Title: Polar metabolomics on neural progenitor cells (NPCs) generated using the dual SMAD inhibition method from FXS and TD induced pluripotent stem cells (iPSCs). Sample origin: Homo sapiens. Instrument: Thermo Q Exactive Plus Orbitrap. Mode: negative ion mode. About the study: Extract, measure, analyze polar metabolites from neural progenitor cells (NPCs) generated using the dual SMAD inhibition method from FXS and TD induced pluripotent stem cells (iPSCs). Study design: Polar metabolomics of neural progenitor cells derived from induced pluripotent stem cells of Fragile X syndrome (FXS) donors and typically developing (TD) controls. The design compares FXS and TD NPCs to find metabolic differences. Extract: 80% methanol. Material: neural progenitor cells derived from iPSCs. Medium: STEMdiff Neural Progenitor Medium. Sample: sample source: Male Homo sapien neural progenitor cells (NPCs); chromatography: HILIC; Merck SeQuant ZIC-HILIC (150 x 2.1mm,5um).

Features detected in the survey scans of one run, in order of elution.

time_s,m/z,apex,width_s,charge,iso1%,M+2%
311,215.068,1.7e5,7,-,-,-
311,101.034,1.7e5,7,-,-,-
311,221.068,1.7e5,6,-,-,-
311,170.071,1.6e5,14,-,-,-
311,99.007,1.4e5,34,-,-,-
311,168.027,1.4e5,7,-,-,-
311,190.081,1.4e5,9,-,-,-
311,272.973,1.3e5,13,-,-,-
312,269.979,3.6e5,14,-,-,-
312,287.990,3.1e5,14,-,-,-
312,217.035,3.0e5,16,-,-,-
312,102.055,2.9e5,19,-,-,-
312,122.966,1.7e5,14,-,-,-
312,336.899,1.7e5,40,-,-,-
312,122.032,1.5e5,21,-,-,-
312,111.007,1.4e5,36,-,-,-
312,97.106,1.3e5,10,-,-,-
312,114.023,1.3e5,11,-,-,-
314,103.039,3.6e5,24,-,-,-
314,89.040,1.9e5,7,-,-,-
314,271.975,1.9e5,14,-,-,-
314,78.958,1.4e5,9,-,-,-
315,283.164,2.9e5,7,1,11,-
315,135.970,2.0e5,18,-,-,-
315,182.963,1.5e5,13,-,-,-
315,320.011,1.3e5,9,-,-,-
317,76.969,1.0e6,25,-,-,-
317,258.921,2.9e5,50,-,-,-
318,160.070,1.8e5,7,-,-,-
318,149.071,1.5e5,20,-,-,-
318,148.070,1.5e5,7,-,-,-
319,146.965,6.0e5,9,-,-,-
319,235.953,3.9e5,6,-,-,-
319,124.059,1.4e5,7,-,-,-
319,157.086,1.4e5,16,-,-,-
320,313.931,1.4e5,10,-,-,-
321,144.019,2.6e5,11,-,-,-
321,213.078,2.3e5,11,-,-,-
321,106.048,1.8e5,11,-,-,-
321,178.073,1.7e5,7,-,-,-
321,152.001,1.7e5,11,-,-,-
321,89.028,1.7e5,6,-,-,-
321,245.116,1.7e5,4,-,-,-
321,199.081,1.5e5,6,-,-,-
321,215.105,1.4e5,6,-,-,-
321,188.082,1.4e5,7,-,-,-
321,206.068,1.4e5,7,-,-,-
322,322.069,6.4e5,5,1,10,-
323,299.066,2.7e5,6,-,-,-
323,489.034,1.9e5,7,1,17,-
324,411.057,1.1e6,6,1,15,9
324,280.079,2.5e5,8,-,-,-
324,519.155,1.7e5,6,1,20,-
325,499.167,3.5e5,14,-,-,-
325,419.043,3.5e5,7,1,28,-
325,294.994,1.5e5,11,-,-,-
325,199.098,1.5e5,8,-,-,-
325,126.018,1.3e5,21,-,-,-
325,437.053,1.4e5,8,-,-,-
327,117.019,6.2e5,16,-,-,-
327,199.062,4.3e5,11,-,-,-
327,79.953,4.1e5,21,-,-,-
327,226.073,3.8e5,3,-,-,-
327,182.046,3.7e5,11,-,-,-
327,227.105,3.2e5,4,-,-,-
327,207.088,3.2e5,14,-,-,-
327,190.061,3.0e5,11,-,-,-
327,168.040,3.0e5,8,-,-,-
327,189.041,2.8e5,4,-,-,-
327,220.083,2.8e5,4,-,-,-
327,158.054,2.7e5,13,-,-,-
327,187.081,2.6e5,11,-,-,-
327,152.082,2.6e5,11,-,-,-
327,212.057,2.6e5,11,-,-,-
327,132.038,2.5e5,11,-,-,-
327,136.014,2.5e5,13,-,-,-
327,119.043,2.4e5,13,-,-,-
327,174.041,2.2e5,11,-,-,-
327,214.109,2.1e5,4,-,-,-
327,124.014,2.0e5,4,-,-,-
327,192.077,2.0e5,13,-,-,-
327,215.068,2.0e5,11,-,-,-
327,131.060,1.7e5,11,-,-,-
327,179.093,1.7e5,7,-,-,-
327,250.085,1.6e5,7,-,-,-
327,216.052,1.6e5,11,-,-,-
327,176.065,1.6e5,23,-,-,-
327,163.050,1.5e5,7,-,-,-
327,124.039,1.5e5,17,-,-,-
327,129.045,1.4e5,10,-,-,-
327,186.066,1.4e5,7,-,-,-
328,171.102,1.5e5,10,-,-,-
328,678.306,1.5e5,10,1,48,-
328,238.872,1.4e5,4,-,-,-
329,80.964,5.4e5,7,-,-,-
329,130.050,1.4e5,6,-,-,-
331,212.075,1.8e5,68,-,-,-
332,236.976,5.8e5,10,-,-,-
332,235.325,3.8e5,4,-,-,-
332,237.053,6.5e5,3,-,-,-
